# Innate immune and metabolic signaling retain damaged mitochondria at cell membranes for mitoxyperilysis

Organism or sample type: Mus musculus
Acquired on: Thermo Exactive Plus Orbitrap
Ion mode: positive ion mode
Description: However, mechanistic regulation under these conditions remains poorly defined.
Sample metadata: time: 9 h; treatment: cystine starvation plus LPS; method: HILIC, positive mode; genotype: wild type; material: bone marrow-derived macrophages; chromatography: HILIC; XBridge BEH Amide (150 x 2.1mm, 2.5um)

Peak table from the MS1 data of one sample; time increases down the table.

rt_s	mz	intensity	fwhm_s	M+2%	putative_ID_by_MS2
54	100.0629	1.3e7	16	-
54	72.0681	8.7e6	16	-
54	84.0555	3.8e6	30	-
63	271.2623	2.3e7	181	-	C17H35O2+
63	163.0976	1.0e7	37	-
63	167.0925	9.8e6	28	1
63	149.0820	7.6e6	26	-
63	67.0291	5.8e6	26	-
63	140.0816	5.1e6	153	-	C6H10N3O+
68	297.2777	6.8e6	176	-
73	124.0866	3.0e8	181	-
73	125.0838	3.7e6	181	-
75	60.0445	8.6e6	172	-
75	139.0738	4.7e6	148	-
119	83.0602	6.7e6	62	-	C4H7N2+
126	84.0555	6.6e6	69	-
131	98.0711	1.4e7	174	-	C4H8N3+
131	179.0924	3.3e6	169	-	C8H11N4O+
151	123.0789	1.7e8	158	-
151	82.0524	1.2e8	158	-
151	85.0395	4.9e7	19	-
181	81.0446	4.0e7	153	-
181	99.0551	1.1e7	172	-	C4H7N2O+
181	83.0602	9.6e6	58	-	C4H7N2+
181	112.0504	3.1e6	30	-	C4H6N3O+
184	124.0836	1.1e7	167	-
186	309.1110	1.2e8	19	2	C19H17O4+
186	163.0387	7.5e6	16	-
186	354.1686	2.8e6	21	-	C21H24NO4+
212	610.1818	9.1e7	9	37
212	684.1999	2.0e7	9	39
214	663.4516	2.6e7	12	10
214	536.1647	1.0e7	9	23
214	680.4770	5.9e6	14	-
214	708.5086	2.8e6	14	-
219	538.1442	3.1e6	9	-
226	113.0596	5.2e6	9	-	C6H9O2+
226	368.3875	4.4e6	14	-
226	334.1769	4.1e6	9	-
228	338.2162	6.6e6	9	-
228	324.2005	4.2e6	9	-
228	357.2134	3.6e6	12	-
230	430.2422	8.6e7	9	3	C21H36NO8+
230	312.3250	7.2e6	14	-
230	323.1266	5.6e6	7	-	Pyranocoumarin, C20H18O4 [M+H]+
233	308.2057	1.3e7	9	-	C14H30NO6+
233	326.3405	6.5e6	7	-	C21H44NO+
233	159.0650	4.3e6	9	-	C7H11O4+
233	354.3718	4.0e6	9	-	C23H48NO+
235	298.3093	9.6e6	9	-	C19H40NO+
235	294.1901	6.6e6	9	-	C13H28NO6+
240	251.1270	2.9e6	9	-	C14H19O4+
242	203.1387	1.7e7	9	-	C9H19N2O3+
242	368.2630	8.4e6	7	-	C17H38NO7+
242	351.2365	3.1e6	9	-
242	158.1537	3.1e6	9	-
244	293.1949	6.1e7	9	-	C14H29O6+
244	393.2848	2.4e7	7	-
244	310.2214	1.6e7	7	-	C14H32NO6+
244	376.2582	1.3e7	7	-	C21H34N3O3+
244	247.1533	5.9e6	9	-	C12H23O5+
244	113.0595	4.5e6	9	-	C6H9O2+
244	338.2526	4.1e6	9	-
244	421.3160	4.0e6	7	-
244	354.2474	3.9e6	14	-
244	449.3475	3.6e6	7	-
249	101.0596	1.5e7	12	-
249	235.1534	1.3e7	9	-	C11H23O5+
251	279.1793	2.5e7	16	1	C13H27O6+
251	221.1378	8.7e6	14	5
251	87.0439	4.6e6	16	-
251	237.1478	3.3e6	9	-
254	296.2057	8.1e6	16	-	C13H30NO6+
256	172.1328	2.5e7	9	-	C9H17NO2 [M+H]+
256	265.1638	8.9e6	18	-	C12H25O6+
256	324.2368	6.1e6	14	-	C15H34NO6+
256	282.1902	3.7e6	18	-
256	74.0599	2.9e6	12	-
260	249.1690	1.6e7	9	-	C12H25O5+
260	231.1586	7.4e6	9	-	C12H23O4+
263	109.1011	9.6e6	9	-
263	154.1225	4.7e6	9	-	C9H16NO+
265	115.0752	5.7e6	19	-	C6H11O2+
265	460.2531	2.8e6	9	-
267	191.1275	1.5e7	9	-
267	208.1539	3.0e6	9	-
270	149.0820	5.4e6	48	-
270	67.0291	4.3e6	48	-
274	81.0446	4.3e7	83	-
274	85.0395	4.2e7	78	-
274	185.1282	1.1e7	9	-
274	235.1533	6.9e6	12	-	C11H23O5+
274	127.0863	6.1e6	9	-
274	468.4399	4.7e6	9	-
274	217.1429	4.2e6	9	-
274	139.0738	3.5e6	48	-
277	221.1046	1.5e7	9	33
277	440.4086	8.4e6	9	-	C27H54NO3+
277	483.6455	3.8e6	9	-
277	362.9855	3.1e6	9	-
